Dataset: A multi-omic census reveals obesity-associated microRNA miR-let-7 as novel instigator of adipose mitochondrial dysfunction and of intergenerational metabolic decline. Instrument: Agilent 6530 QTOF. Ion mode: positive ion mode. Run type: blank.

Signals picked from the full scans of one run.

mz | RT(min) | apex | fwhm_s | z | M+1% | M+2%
906.827 | 0.88 | 3.0e3 | 1 | - | - | -
304.895 | 0.88 | 2.7e3 | 2 | - | - | -
974.808 | 0.88 | 2.2e3 | 2 | - | - | -
854.811 | 0.88 | 1.6e3 | 2 | - | - | -
944.987 | 0.88 | 1.1e3 | 2 | - | - | -
492.884 | 0.88 | 9.7e2 | 2 | - | - | -
363.930 | 0.88 | 8.6e2 | 2 | - | - | -
446.886 | 0.88 | 2.6e3 | 2 | - | - | -
650.848 | 0.88 | 2.4e3 | 2 | - | - | -
514.874 | 0.88 | 2.2e3 | 2 | - | - | -
582.861 | 0.88 | 2.0e3 | 2 | - | - | -
718.836 | 0.88 | 1.8e3 | 1 | - | - | -
786.825 | 0.88 | 1.4e3 | 1 | - | - | -
922.796 | 0.88 | 1.2e3 | 1 | - | - | -
567.890 | 0.88 | 8.9e2 | 1 | - | - | -
560.874 | 0.88 | 8.7e2 | 1 | - | - | -
232.918 | 0.90 | 3.0e3 | 1 | - | - | -
300.908 | 0.90 | 1.7e3 | 2 | - | - | -
322.889 | 0.90 | 1.4e3 | 1 | - | - | -
44.050 | 0.90 | 3.4e3 | 3 | - | - | -
60.056 | 0.90 | 1.8e3 | 2 | - | - | -
45.035 | 0.90 | 1.7e3 | 2 | - | - | -
170.078 | 0.90 | 1.5e3 | 2 | - | - | -
158.922 | 0.90 | 1.4e3 | 3 | - | - | -
86.061 | 0.90 | 1.1e3 | 3 | - | - | -
108.176 | 0.90 | 8.6e2 | 2 | - | - | -
382.866 | 0.91 | 2.5e3 | 1 | - | - | -
42.034 | 0.91 | 2.3e3 | 9 | - | - | -
367.984 | 0.91 | 1.9e3 | 1 | - | - | -
165.130 | 0.91 | 1.6e3 | 2 | - | - | -
125.072 | 0.91 | 9.6e2 | 2 | - | - | -
62.061 | 0.91 | 8.7e2 | 3 | - | - | -
109.090 | 0.91 | 7.6e2 | 2 | - | - | -
377.941 | 0.91 | 2.3e3 | 2 | - | - | -
563.940 | 0.91 | 1.9e3 | 2 | - | - | -
327.993 | 0.91 | 1.3e3 | 2 | - | - | -
361.973 | 0.91 | 1.2e3 | 2 | - | - | -
595.878 | 0.91 | 1.1e3 | 2 | - | - | -
497.899 | 0.91 | 1.0e3 | 2 | - | - | -
617.858 | 0.91 | 9.7e2 | 2 | - | - | -
480.840 | 0.91 | 8.8e2 | 2 | - | - | -
208.035 | 0.92 | 3.4e3 | 2 | - | - | -
240.925 | 0.92 | 2.1e3 | 3 | - | - | -
291.133 | 0.92 | 1.8e3 | 2 | - | - | -
74.061 | 0.92 | 3.4e3 | 3 | - | - | -
281.048 | 0.92 | 2.6e3 | 2 | - | - | -
430.865 | 0.92 | 2.1e3 | 3 | - | - | -
318.896 | 0.92 | 1.6e3 | 3 | - | - | -
150.109 | 0.92 | 1.4e3 | 2 | - | - | -
438.856 | 0.92 | 1.2e3 | 2 | - | - | -
120.967 | 0.92 | 1.2e3 | 4 | - | - | -
445.829 | 0.92 | 1.2e3 | 2 | - | - | -
468.815 | 0.92 | 8.3e2 | 2 | - | - | -
195.995 | 0.92 | 8.3e2 | 2 | - | - | -
346.862 | 0.92 | 7.7e2 | 2 | - | - | -
250.880 | 0.93 | 3.4e3 | 3 | - | - | -
332.889 | 0.93 | 2.8e3 | 3 | - | - | -
275.934 | 0.93 | 2.4e3 | 3 | - | - | -
142.047 | 0.93 | 2.4e3 | 4 | - | - | -
370.839 | 0.93 | 2.1e3 | 3 | - | - | -
134.044 | 0.93 | 1.5e3 | 3 | - | - | -
102.053 | 0.93 | 1.2e3 | 4 | - | - | -
316.906 | 0.93 | 1.1e3 | 4 | - | - | -
446.834 | 0.93 | 1.1e3 | 3 | - | - | -
196.966 | 0.93 | 9.7e2 | 3 | - | - | -
163.112 | 0.93 | 9.5e2 | 3 | - | - | -
290.902 | 0.93 | 9.0e2 | 3 | - | - | -
210.130 | 0.93 | 8.3e2 | 3 | - | - | -
437.961 | 0.93 | 7.8e2 | 2 | - | - | -
186.971 | 0.93 | 7.3e2 | 3 | - | - | -
452.842 | 0.93 | 7.3e2 | 2 | - | - | -
178.110 | 0.94 | 3.1e3 | 3 | - | - | -
365.106 | 0.94 | 2.5e3 | 3 | - | - | -
414.880 | 0.94 | 1.6e3 | 3 | - | - | -
80.973 | 0.94 | 9.7e2 | 4 | - | - | -
100.989 | 0.94 | 9.0e2 | 4 | - | - | -
60.049 | 0.94 | 8.6e2 | 8 | - | - | -
369.936 | 0.94 | 8.1e2 | 2 | - | - | -
164.992 | 0.94 | 2.2e3 | 2 | - | - | -
136.931 | 0.94 | 2.0e3 | 5 | - | - | -
238.929 | 0.94 | 1.6e3 | 3 | - | - | -
173.024 | 0.94 | 1.1e3 | 2 | - | - | -
113.073 | 0.94 | 9.6e2 | 1 | - | - | -
229.908 | 0.94 | 8.7e2 | 4 | - | - | -
218.934 | 0.94 | 7.7e2 | 2 | - | - | -
181.980 | 0.95 | 3.3e3 | 5 | - | - | -
180.087 | 0.95 | 1.8e3 | 3 | - | - | -
207.131 | 0.95 | 1.7e3 | 3 | - | - | -
176.099 | 0.95 | 1.5e3 | 3 | - | - | -
209.974 | 0.95 | 1.3e3 | 5 | - | - | -
259.957 | 0.95 | 1.2e3 | 3 | - | - | -
199.987 | 0.95 | 8.8e2 | 2 | - | - | -
141.113 | 0.95 | 8.3e2 | 3 | - | - | -
175.919 | 0.95 | 7.5e2 | 2 | - | - | -
218.982 | 0.95 | 1.3e3 | 5 | - | - | -
306.170 | 0.95 | 1.1e3 | 2 | - | - | -
160.095 | 0.95 | 9.6e2 | 2 | - | - | -
234.952 | 0.96 | 2.8e3 | 2 | - | - | -
251.160 | 0.96 | 2.1e3 | 3 | - | - | -
259.961 | 0.96 | 1.1e3 | 5 | - | - | -
